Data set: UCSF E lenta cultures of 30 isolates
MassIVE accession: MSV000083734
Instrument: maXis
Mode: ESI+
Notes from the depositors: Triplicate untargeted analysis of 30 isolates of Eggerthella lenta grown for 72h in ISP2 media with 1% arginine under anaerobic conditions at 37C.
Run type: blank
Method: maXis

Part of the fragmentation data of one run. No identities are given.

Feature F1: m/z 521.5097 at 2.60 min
#m/z|Int.
100.0749|80
136.0918|82
153.1001|80
179.0828|82
229.9181|109
245.1221|93
340.0001|84
341.0227|80
395.4871|268
406.9902|82
433.2071|93
442.4903|323
443.1518|89
451.4909|408
451.9860|122
480.4732|122
498.4952|999
499.0173|99
499.4145|80
500.9913|91
507.4941|521
515.2173|103

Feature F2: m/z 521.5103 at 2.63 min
#m/z|Int.
95.0114|97
129.1006|94
168.0429|65
203.0608|91
221.0328|68
234.1124|72
257.0100|63
283.0056|95
296.9984|79
342.9227|119
386.4719|170
395.4833|216
395.9848|129
433.9579|68
442.4869|316
451.4922|323
460.4931|154
498.4950|999
498.9936|175
499.4927|125
507.4948|356
507.9919|115

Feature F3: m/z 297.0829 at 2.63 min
#m/z|Int.
87.1069|115
123.0404|386
192.9826|188
193.9871|153
197.1955|175
209.0132|195
209.1291|166
223.0311|124
238.9622|137
248.9880|214
250.9807|128
251.1297|134
254.0961|124
265.0193|281
266.9994|259
268.0004|188
269.0002|134
281.0514|941
282.0538|163
283.0305|999
292.8577|118
295.1503|575

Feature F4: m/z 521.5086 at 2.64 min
#m/z|Int.
188.9724|59
227.9296|105
229.9232|159
248.8949|56
319.1520|60
395.4761|95
402.0645|61
404.4857|91
433.1269|87
442.4892|246
447.4686|57
450.0442|68
451.5030|322
451.9908|103
454.9228|72
481.0005|80
498.4945|999
498.9954|164
507.4982|443
507.9869|61
510.0088|61
519.2958|61

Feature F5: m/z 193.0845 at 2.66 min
#m/z|Int.
85.0637|94
98.0583|94
107.0515|163
123.0416|71
131.0005|104
135.0460|249
135.0937|97
139.0457|94
146.9769|109
149.1293|135
151.9494|71
152.9331|99
153.0969|86
161.0195|114
163.0713|86
166.1115|130
169.0185|81
169.0498|107
175.0929|89
175.1462|97
188.0251|127
193.0849|999

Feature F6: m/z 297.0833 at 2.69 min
#m/z|Int.
84.9606|235
122.0676|169
123.0563|174
140.0805|165
159.0055|178
180.0858|187
188.0705|304
191.0085|352
207.0346|387
223.0461|265
237.1097|195
241.0356|174
243.1820|195
248.9879|304
249.1098|291
255.0683|191
265.0183|669
281.0540|999
281.1413|174
282.0546|235
283.0349|539
295.1611|339

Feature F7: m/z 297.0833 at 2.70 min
#m/z|Int.
95.0491|265
123.0456|352
134.0151|265
146.1108|204
166.9405|229
179.0008|194
181.0819|275
186.9256|199
193.1021|204
207.0336|525
224.0389|245
235.1213|290
238.0130|250
239.1146|260
241.1428|224
248.9910|540
265.0177|199
277.1351|209
281.0565|999
282.0494|454
283.0336|673
295.1414|387

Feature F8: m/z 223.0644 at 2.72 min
#m/z|Int.
115.0007|79
120.0472|106
133.0146|77
145.0594|96
164.9838|247
175.9740|89
178.0995|101
178.9664|161
182.9818|94
189.1263|84
191.0012|685
193.0006|294
195.0327|87
200.0972|104
204.8875|96
207.0336|999
208.0280|143
208.9616|106
209.0065|205
209.0374|158
211.0186|84
223.0658|828

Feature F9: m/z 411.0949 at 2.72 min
#m/z|Int.
86.0964|41
91.0528|29
136.0753|41
155.9736|38
173.0426|33
180.9083|30
192.1271|32
195.1046|40
204.1282|47
209.1566|32
224.0596|36
225.0977|34
226.0676|48
230.0445|31
253.1125|33
267.1641|31
324.9697|30
335.0119|31
357.9843|32
371.7353|42
409.1947|60
411.0978|999

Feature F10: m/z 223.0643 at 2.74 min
#m/z|Int.
96.1112|93
113.0599|100
116.9331|121
119.0429|98
130.0933|95
133.0113|93
141.9620|91
151.0245|114
155.0357|95
161.0865|88
178.9733|102
179.1165|84
180.9021|86
183.0291|93
191.0016|850
196.9855|140
201.0057|98
207.0321|999
208.0358|203
209.0123|405
210.0132|224
223.0637|922

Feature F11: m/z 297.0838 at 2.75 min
#m/z|Int.
95.0855|478
111.0003|253
112.0911|289
139.0741|302
164.9865|401
181.0818|274
182.0884|253
190.0267|253
194.9919|253
196.9953|260
207.0344|394
207.1278|281
225.0414|281
237.1101|478
248.9856|373
251.8938|267
267.0006|732
267.9965|746
281.0508|999
283.0305|767
295.1162|528
295.1643|281

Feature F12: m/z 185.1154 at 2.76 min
#m/z|Int.
84.9599|59
109.0645|52
119.0538|66
128.9571|59
133.0979|48
139.0036|70
139.0793|91
141.0955|57
142.0326|54
144.0267|77
145.1040|223
146.1067|52
149.0202|98
160.9665|59
161.0986|61
161.9070|59
163.1164|275
164.1234|64
169.0118|80
169.0840|62
181.1236|61
185.1175|999

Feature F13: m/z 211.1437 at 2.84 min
#m/z|Int.
84.9568|111
86.0946|88
95.0494|82
98.9755|119
99.0815|114
113.0585|94
115.0429|88
125.0696|94
125.9721|94
130.0048|91
138.1309|105
141.0052|111
147.1140|82
154.0760|97
171.0296|119
189.0005|94
192.0727|82
194.1350|77
194.9900|94
206.0450|102
209.1219|102
211.1475|999

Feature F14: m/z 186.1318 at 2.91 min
#m/z|Int.
74.9789|72
75.0316|106
79.0212|108
84.9591|300
89.0430|206
99.0608|173
100.0785|108
101.0491|124
109.0640|98
113.0975|116
121.0684|83
127.0930|209
127.9653|98
128.0977|72
136.0423|137
145.1074|485
163.1166|999
163.9409|129
164.1168|173
171.0808|80
174.0918|108
181.1264|160

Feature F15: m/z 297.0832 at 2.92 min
#m/z|Int.
85.0687|202
123.0424|737
153.0183|207
166.0040|257
179.0903|213
181.0840|404
190.9973|284
203.0097|207
205.0848|240
209.0173|251
217.0173|218
223.0408|213
225.0454|999
227.0259|213
237.1134|360
248.9952|513
265.0206|344
267.0022|579
278.2089|202
281.0510|748
283.0285|475
295.1525|759

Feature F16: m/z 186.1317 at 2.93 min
#m/z|Int.
75.0278|118
76.0286|68
79.0215|175
81.0733|68
82.0746|104
84.9599|58
87.1021|58
99.0632|75
109.0676|59
115.9710|65
123.0460|56
127.0928|131
141.0540|66
143.9988|59
144.0630|74
145.1048|365
163.0040|81
163.1146|999
164.0705|58
164.1207|78
167.1184|69
181.1263|61

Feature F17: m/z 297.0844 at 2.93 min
#m/z|Int.
95.0822|310
109.0991|303
115.0773|331
131.0916|276
178.9967|372
179.0558|269
183.0315|351
191.0099|331
208.0380|276
209.0186|344
223.0367|324
227.0482|593
237.1083|427
241.1577|310
248.9912|331
250.9443|331
265.0230|523
266.0220|469
267.0005|386
281.0492|999
281.1878|393
295.1517|296

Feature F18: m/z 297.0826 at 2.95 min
#m/z|Int.
97.0993|290
103.0954|199
127.1144|190
141.0875|376
181.0881|216
190.9999|398
197.0478|190
207.0355|285
223.9887|182
237.0224|208
248.9919|891
265.0253|281
267.0039|407
267.1161|186
268.0002|208
276.1343|199
281.0515|886
283.0272|264
287.1301|324
295.1159|770
295.1505|999
295.1884|246

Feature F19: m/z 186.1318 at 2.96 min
#m/z|Int.
75.0255|360
81.0751|131
83.0832|190
84.9595|148
103.0575|94
114.9691|89
123.1206|143
124.0839|106
127.0935|350
128.1011|168
134.0172|91
134.0546|91
139.1118|185
140.9977|155
145.1057|999
146.1083|126
149.0748|106
152.9832|101
161.0979|109
163.1158|891
167.1067|165
181.1284|118

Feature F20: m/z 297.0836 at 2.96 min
#m/z|Int.
121.0674|251
150.9910|218
167.1118|265
175.9695|195
181.0868|344
190.9975|228
205.0182|190
207.0345|260
209.0779|228
223.0348|330
225.0432|283
227.0395|205
229.0007|293
248.9974|256
249.9901|446
265.0208|469
267.0066|288
271.0567|293
281.0514|330
283.0320|999
295.1539|311
295.1764|237

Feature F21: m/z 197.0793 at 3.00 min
#m/z|Int.
84.0893|447
93.0342|921
97.9933|789
98.0602|921
117.0473|842
123.0802|658
124.1081|368
127.0873|999
136.9285|973
139.0052|316
143.9726|710
154.0799|999
169.1361|684
179.1063|710
180.1465|579
183.0703|684
186.0276|763
190.9925|289

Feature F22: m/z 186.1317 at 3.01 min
#m/z|Int.
75.0256|54
77.0054|55
81.0687|130
85.0673|52
102.9724|64
114.9585|103
127.0800|61
127.0930|81
128.0755|55
128.0944|78
135.9559|59
139.0768|55
144.0238|52
145.1048|286
146.0153|52
163.0029|62
163.1150|999
164.1188|174
167.0735|65
169.0939|132
174.0691|81
186.1323|133

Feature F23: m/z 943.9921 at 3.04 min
#m/z|Int.
161.0275|77
215.9476|77
226.1129|75
321.0749|67
363.9988|71
377.1569|69
394.7946|71
506.5549|71
608.9770|80
622.0354|69
623.1237|88
635.2312|86
638.7816|110
669.1542|77
685.3210|75
710.8710|82
746.3129|71
746.5906|73
810.8260|73
899.1490|69
936.0233|80
943.9952|999

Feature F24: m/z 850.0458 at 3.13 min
#m/z|Int.
139.0051|46
153.9810|51
227.9253|48
228.9103|92
240.9684|46
245.9396|101
246.9212|43
249.1836|53
317.9455|68
365.1719|50
424.0108|45
543.9577|72
656.3871|63
675.9907|149
694.0007|63
732.2206|44
774.4089|43
807.9965|999
809.0156|381
810.0065|80
813.4414|49
833.3817|43

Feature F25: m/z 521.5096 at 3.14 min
#m/z|Int.
140.0674|109
141.0005|106
142.0584|111
175.0316|138
207.1365|106
229.9310|109
248.9112|157
289.1062|119
299.2552|109
407.0855|148
412.0291|102
442.4895|351
442.9830|213
444.4752|165
451.2299|114
451.4911|573
452.0028|104
463.0058|102
488.4776|111
498.4951|999
507.4958|385
510.0082|123

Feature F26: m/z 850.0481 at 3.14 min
#m/z|Int.
124.0469|46
149.9559|53
155.9821|67
175.9901|70
228.9105|158
243.9477|68
245.9376|90
246.9367|47
248.9208|77
276.9670|52
324.8433|54
337.9398|59
359.9576|68
390.0125|55
411.9465|61
471.9692|46
670.5104|46
675.9803|291
676.9904|58
808.0025|999
809.0010|144
809.2029|55

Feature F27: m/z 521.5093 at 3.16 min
#m/z|Int.
85.0813|145
137.0606|240
168.0651|195
182.9829|145
292.9046|183
303.0186|153
326.8745|175
327.0072|175
368.9607|153
404.4693|179
405.0054|149
429.0357|198
433.5031|179
438.1326|156
442.4868|762
451.4909|389
451.9926|263
480.4969|263
498.4940|999
498.9954|263
507.4966|378
508.0090|206

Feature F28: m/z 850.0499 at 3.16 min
#m/z|Int.
165.0531|35
175.9897|94
208.9206|36
226.9132|58
227.9234|78
228.9177|37
232.9243|79
245.9358|119
247.9332|57
248.9156|45
256.9648|43
302.9973|35
317.9412|41
318.8118|35
319.9307|37
339.9371|67
427.9624|39
458.0692|36
675.9826|114
807.9971|999
808.9882|116
850.0552|50

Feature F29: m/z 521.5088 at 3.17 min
#m/z|Int.
123.0434|210
139.0063|165
167.1236|172
179.0232|172
206.9952|199
209.0148|184
230.0594|157
247.9354|191
285.0098|210
294.0834|168
297.0449|176
401.9837|165
404.4833|214
442.4979|333
442.9837|184
451.4898|559
454.9901|161
483.2892|195
498.4924|999
499.5053|226
500.4881|199
507.4967|769

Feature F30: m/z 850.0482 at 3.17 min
#m/z|Int.
167.9391|98
175.9917|59
185.9497|67
211.9571|64
215.9695|68
216.9511|56
227.9265|154
228.9110|57
243.9463|46
245.9354|92
246.9216|61
250.9176|81
291.9441|51
299.9290|52
300.9814|46
324.8787|52
563.9719|73
675.9839|51
808.0033|999
808.9996|126
810.0022|62
850.0466|85

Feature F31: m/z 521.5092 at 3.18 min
#m/z|Int.
125.0238|172
139.0115|165
146.8647|186
229.9316|207
234.9936|186
235.1318|260
250.8913|158
258.8785|165
267.0830|224
329.0178|203
386.4768|189
395.4858|421
403.0103|203
404.4979|291
442.4823|999
442.9927|193
451.4889|424
498.4926|834
498.9915|309
505.3059|182
507.5006|781
519.2647|179

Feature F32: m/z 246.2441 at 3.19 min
#m/z|Int.
84.9591|97
101.0619|97
106.0863|189
114.9509|85
123.0806|141
124.0910|119
127.0814|85
132.9602|80
141.0908|73
143.0338|82
169.0873|136
176.0737|87
179.0444|97
183.0343|97
201.9932|82
211.1454|102
216.0712|107
217.0281|87
219.0760|75
227.1901|82
228.2310|85
246.2454|999

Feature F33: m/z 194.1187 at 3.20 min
#m/z|Int.
96.9980|59
97.0838|87
97.9961|75
104.0295|96
123.0369|89
125.0980|94
127.0929|98
135.0472|339
137.0627|80
137.0967|65
139.0334|61
142.9951|77
147.1098|112
149.1090|101
151.9588|63
164.0702|82
164.9517|72
165.0576|72
167.0550|68
173.0624|91
183.9205|63
194.1204|999

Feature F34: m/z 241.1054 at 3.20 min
#m/z|Int.
84.9572|119
97.0975|128
115.9624|145
119.0839|176
124.9898|141
125.0587|180
127.1101|180
140.9518|207
141.0667|202
142.0832|158
153.0883|119
154.0947|202
160.0023|123
164.1137|128
178.9963|123
181.1596|180
195.0361|119
216.0280|194
223.0642|141
223.1335|172
236.0244|158
241.1070|999

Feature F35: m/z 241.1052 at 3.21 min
#m/z|Int.
86.0561|57
95.0840|59
97.0648|157
98.9781|61
109.1018|71
125.0978|96
139.0087|64
157.0167|80
166.0949|64
170.9625|57
173.0503|32
183.9764|59
184.0544|89
184.1428|93
194.9975|75
206.9349|52
208.1402|77
219.0497|84
222.1177|77
223.9480|71
226.1790|102
241.1043|999

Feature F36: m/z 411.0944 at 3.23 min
#m/z|Int.
84.9627|39
137.0289|38
142.0223|53
169.0708|41
172.8987|47
180.0383|41
181.0830|39
191.1004|41
197.0444|38
207.0365|38
209.0803|43
209.1127|43
226.0636|44
243.0624|42
265.0804|75
295.9590|47
302.0670|39
304.9807|39
312.0803|70
351.9971|48
355.0609|39
411.0960|999

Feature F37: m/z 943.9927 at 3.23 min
#m/z|Int.
99.0433|188
129.1108|132
150.8950|103
198.0835|112
222.9818|112
299.0004|109
311.1507|206
341.1118|132
357.1460|109
358.0175|103
466.4556|144
584.5187|100
616.0112|120
618.0342|123
666.0129|138
784.5170|103
815.6361|182
842.0084|106
858.9995|112
904.5763|115
925.8887|112
943.9934|999

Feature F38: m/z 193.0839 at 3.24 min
#m/z|Int.
77.0605|721
84.9598|666
95.0852|684
97.0210|444
97.1061|851
111.0821|814
123.9657|703
130.0278|703
133.9646|444
135.0400|684
138.0432|796
140.0588|647
147.0122|666
150.1257|574
150.9375|647
152.9455|592
158.0473|296
168.9446|351
172.0923|999
175.0956|462
176.9330|389
181.0669|647

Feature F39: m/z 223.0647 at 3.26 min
#m/z|Int.
83.0141|82
89.0578|103
97.0625|98
119.0887|90
137.9716|98
141.9572|157
142.9818|93
148.9538|82
155.9771|103
165.0882|95
175.0542|82
179.0723|108
191.0009|546
192.9723|88
199.9932|170
206.0863|160
207.0349|999
207.0936|93
208.0326|136
209.0095|381
221.0587|106
223.0649|929

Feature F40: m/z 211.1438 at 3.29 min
#m/z|Int.
79.0522|139
84.9602|245
86.0960|102
110.0605|99
113.0984|157
115.0847|124
129.0450|88
137.0939|128
138.1278|124
145.0703|128
147.1133|154
160.0562|198
165.0550|66
165.0916|124
176.9782|113
178.0347|135
181.1351|95
195.1743|77
196.1361|128
200.1042|132
205.0407|150
211.1472|999

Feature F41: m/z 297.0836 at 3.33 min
#m/z|Int.
99.0789|433
109.0666|477
119.0857|477
149.0194|611
151.0214|466
158.9361|477
174.9057|433
177.0790|422
189.0652|555
195.1005|577
207.0331|888
218.1587|422
235.1383|533
236.1040|411
265.0204|977
267.0067|455
270.1546|544
279.2332|599
281.0535|966
283.0276|999
283.0565|444
295.1531|588

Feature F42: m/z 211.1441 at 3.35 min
#m/z|Int.
83.0841|117
86.0968|160
93.0687|124
98.0580|134
101.0574|114
111.0701|110
129.9357|134
138.0898|97
138.1315|234
151.0740|104
151.1115|130
152.1527|120
153.0216|107
158.0166|117
165.9981|120
166.1196|157
171.0335|120
172.0960|110
173.0083|100
177.1227|110
189.0898|100
211.1481|999

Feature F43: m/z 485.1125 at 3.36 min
#m/z|Int.
130.9856|91
153.0494|62
157.0127|66
166.0849|70
177.0807|93
181.0215|62
189.0470|77
209.0359|71
209.0830|68
222.0538|64
228.8221|75
229.0246|68
251.0457|80
265.1543|87
269.1342|95
283.0337|77
300.0089|64
311.0866|86
357.0673|64
450.1666|77
452.9603|75
485.1164|999

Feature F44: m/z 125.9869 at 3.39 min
#m/z|Int.
75.0279|57
80.0043|114
84.9600|999
85.0272|78
96.0685|65
99.0470|82
102.9700|72
115.0090|80

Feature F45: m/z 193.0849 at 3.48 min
#m/z|Int.
81.0703|538
83.0226|353
84.9604|584
107.0498|676
110.9769|430
113.9626|353
115.9947|522
133.0639|400
135.0445|860
138.0543|538
140.0216|400
142.9494|569
146.9558|461
150.9373|845
150.9714|338
151.9461|953
157.0148|400
163.0784|384
165.0588|369
169.0546|415
171.0300|430
193.0861|999

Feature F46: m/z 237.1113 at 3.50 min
#m/z|Int.
115.9600|93
123.0418|378
123.0795|173
128.0614|159
130.9991|154
153.0009|154
157.0197|149
161.1025|177
171.1191|177
174.9260|93
181.0854|177
185.9269|159
191.1416|126
193.1228|201
201.1287|126
203.8883|229
206.7850|182
215.0417|159
218.1322|140
224.2671|93
233.0728|187
237.1119|999

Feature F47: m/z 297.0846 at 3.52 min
#m/z|Int.
84.0815|372
123.0424|330
124.0465|381
140.9171|356
165.0761|339
167.0230|347
191.0003|999
207.0327|525
207.1363|398
209.0047|330
211.1082|322
219.0526|330
227.0235|381
237.1116|821
251.0483|347
265.0195|457
266.9978|923
270.9598|347
281.0504|999
282.0366|330
283.0517|330
295.1526|863

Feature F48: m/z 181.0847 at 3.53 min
#m/z|Int.
75.0259|222
88.9327|96
96.9912|109
97.9659|250
113.9652|222
123.0430|93
123.0765|103
140.0173|161
140.0777|109
141.9584|180
147.0080|58
149.0233|129
150.0622|125
150.9930|48
153.1397|212
157.0192|109
159.0201|154
159.9691|206
168.9790|39
181.0852|999

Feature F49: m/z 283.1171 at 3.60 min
#m/z|Int.
84.9617|127
85.1016|91
96.9239|78
109.1000|164
112.9225|122
112.9894|113
113.0616|88
127.1492|98
135.1136|100
137.0987|83
153.0887|86
157.0183|103
166.0678|81
167.0383|81
168.9857|98
181.1220|88
196.0625|132
209.1544|95
240.2233|81
257.9265|91
261.0273|105
283.1159|999

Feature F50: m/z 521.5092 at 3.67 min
#m/z|Int.
120.9959|202
139.0069|233
157.0168|260
165.0547|269
209.9833|220
250.9096|224
253.0764|251
317.2154|202
389.0501|198
395.4866|537
442.0056|189
442.4882|726
451.4906|814
451.9961|559
453.9374|282
488.4977|202
498.4922|999
498.9925|238
499.1725|202
499.4981|229
507.4997|427
508.0070|220

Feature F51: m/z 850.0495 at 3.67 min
#m/z|Int.
199.8511|57
212.9173|98
225.9402|87
227.9281|98
228.9076|82
233.9059|89
245.9341|54
279.9240|75
317.9377|120
320.9190|72
328.9734|67
374.8810|52
391.9299|58
437.9476|58
451.9474|69
456.9469|54
543.9637|140
563.9725|74
655.9661|79
807.9980|999
809.0036|191
850.0518|125

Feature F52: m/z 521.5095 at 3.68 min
#m/z|Int.
139.1071|117
165.0861|109
169.0512|119
178.0746|102
239.1248|124
300.9356|109
301.0747|122
306.9396|134
330.9847|124
349.1727|122
355.0128|124
395.4837|192
395.9878|148
413.9456|107
424.4790|197
442.4865|579
451.4884|321
498.4897|999
498.9893|430
507.5035|129
507.9997|153
508.4935|114

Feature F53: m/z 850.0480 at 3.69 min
#m/z|Int.
114.0543|50
130.1083|48
136.0129|47
139.0072|50
185.0643|62
185.9522|51
210.9159|65
212.9189|107
228.9083|52
229.9207|57
245.9353|81
317.9423|54
318.0217|46
366.1500|50
451.9542|61
471.9615|78
543.9731|45
583.9738|65
675.9856|98
676.9933|62
807.9975|999
808.9959|138

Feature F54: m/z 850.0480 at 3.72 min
#m/z|Int.
139.0042|41
162.9660|40
167.9406|43
214.8775|59
216.9553|65
227.9286|167
228.9072|40
236.9579|66
247.9380|48
248.9211|40
263.9964|52
299.9274|41
317.9343|49
360.9077|55
431.9400|42
451.9479|51
675.9768|118
712.3633|49
807.9982|999
808.9538|50
809.0035|221
850.0566|112

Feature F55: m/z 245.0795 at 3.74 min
#m/z|Int.
89.0613|77
98.0634|87
98.9891|55
115.0048|121
124.0931|72
126.0363|77
137.9548|57
139.0082|79
171.0397|64
172.9715|57
174.9905|94
180.1756|94
187.0075|59
188.0379|70
191.9764|55
198.1582|72
206.9869|62
211.1351|68
225.0367|68
227.1065|66
227.1953|55
245.0811|999

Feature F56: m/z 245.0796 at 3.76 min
#m/z|Int.
83.0840|333
98.0739|259
121.0684|432
123.0076|271
126.9901|469
169.0317|851
169.0865|999
181.1128|579
182.9798|444
185.0356|407
185.0601|370
188.0379|506
189.1204|358
191.0988|444
193.1184|407
194.1387|567
204.9990|703
209.1139|432
211.9819|345
221.0069|592
224.0411|370
226.2157|407

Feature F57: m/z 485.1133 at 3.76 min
#m/z|Int.
125.0630|58
139.0066|45
141.0256|38
153.0253|38
188.9899|42
209.0820|48
241.9263|39
243.0740|39
265.1032|49
267.1222|46
283.0505|42
293.1837|36
309.1344|43
311.6693|43
313.0302|41
352.1992|50
371.0456|46
407.2116|46
471.3523|43
482.2724|47
483.2567|89
485.1137|999

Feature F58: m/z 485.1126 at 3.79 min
#m/z|Int.
112.9233|45
123.0436|49
140.0720|80
180.0570|45
190.0127|43
194.0925|45
225.0621|70
226.0531|46
227.0413|48
229.0671|39
235.1375|54
236.0960|45
236.9067|48
266.8767|43
285.0307|45
300.0713|95
325.1473|49
394.8125|41
420.0298|54
468.9416|43
483.2597|96
485.1161|999

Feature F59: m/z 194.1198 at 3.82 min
#m/z|Int.
96.9960|124
107.0514|296
121.0957|172
135.0460|251
137.0225|93
156.0545|138
160.0527|138
161.9853|103
163.0368|93
168.9439|96
179.0382|107
187.9606|134
194.1179|999

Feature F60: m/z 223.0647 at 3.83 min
#m/z|Int.
84.9545|116
95.0874|113
107.0781|131
109.1026|125
123.0806|113
133.0797|125
139.0400|113
149.0250|372
169.9536|122
177.0566|149
177.9711|125
187.0955|128
190.0011|116
191.0033|353
191.0335|125
192.0028|158
193.9860|125
201.1065|140
207.0350|999
208.0327|155
210.0112|146
223.0620|792
